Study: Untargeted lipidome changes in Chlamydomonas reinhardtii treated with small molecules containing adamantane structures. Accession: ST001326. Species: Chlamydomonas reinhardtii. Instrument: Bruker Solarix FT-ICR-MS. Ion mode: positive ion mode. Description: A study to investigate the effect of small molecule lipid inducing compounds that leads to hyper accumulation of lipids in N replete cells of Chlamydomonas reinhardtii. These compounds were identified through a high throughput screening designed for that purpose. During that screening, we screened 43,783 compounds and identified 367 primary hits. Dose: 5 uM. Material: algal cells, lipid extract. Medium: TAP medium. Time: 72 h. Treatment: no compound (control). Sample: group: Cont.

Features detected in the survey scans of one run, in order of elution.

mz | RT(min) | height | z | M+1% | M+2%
1945.196 | 16.42 | 2.9e6 | - | - | -
647.235 | 16.43 | 2.3e6 | - | - | -
1928.460 | 16.44 | 4.3e6 | - | - | -
1932.604 | 16.46 | 5.3e6 | - | - | -
647.115 | 16.49 | 2.5e6 | - | - | -
646.648 | 16.49 | 1.8e6 | - | - | -
647.584 | 16.50 | 2.0e6 | - | - | -
766.336 | 16.52 | 1.7e6 | - | - | -
647.638 | 16.59 | 2.2e6 | - | - | -
646.704 | 16.59 | 2.2e6 | - | - | -
647.170 | 16.60 | 2.9e6 | - | - | -
1945.196 | 16.68 | 2.9e6 | - | - | -
647.288 | 16.70 | 2.7e6 | - | - | -
646.943 | 16.83 | 2.1e6 | - | - | -
646.474 | 16.83 | 1.8e6 | - | - | -
1928.446 | 16.85 | 4.4e6 | - | - | -
647.020 | 16.89 | 2.3e6 | - | - | -
766.103 | 17.00 | 1.8e6 | - | - | -
646.905 | 17.02 | 2.8e6 | - | - | -
646.949 | 17.03 | 2.6e6 | - | - | -
646.483 | 17.03 | 1.9e6 | - | - | -
647.421 | 17.03 | 1.8e6 | - | - | -
1945.201 | 17.07 | 2.9e6 | - | - | -
1940.966 | 17.08 | 4.5e6 | - | - | -
646.871 | 17.14 | 1.7e6 | - | - | -
646.815 | 17.15 | 1.9e6 | - | - | -
647.361 | 17.18 | 2.1e6 | - | - | -
1932.592 | 17.22 | 5.1e6 | - | - | -
1924.289 | 17.22 | 3.0e6 | - | - | -
646.976 | 17.22 | 1.7e6 | - | - | -
1945.170 | 17.29 | 2.9e6 | - | - | -
1940.958 | 17.34 | 4.7e6 | - | - | -
646.937 | 17.35 | 2.6e6 | - | - | -
1936.802 | 17.39 | 5.5e6 | - | - | -
1924.333 | 17.39 | 2.9e6 | - | - | -
1932.628 | 17.40 | 5.1e6 | - | - | -
1936.766 | 17.42 | 5.7e6 | - | - | -
1928.437 | 17.42 | 4.5e6 | - | - | -
1945.169 | 17.42 | 3.0e6 | - | - | -
1928.472 | 17.43 | 4.3e6 | - | - | -
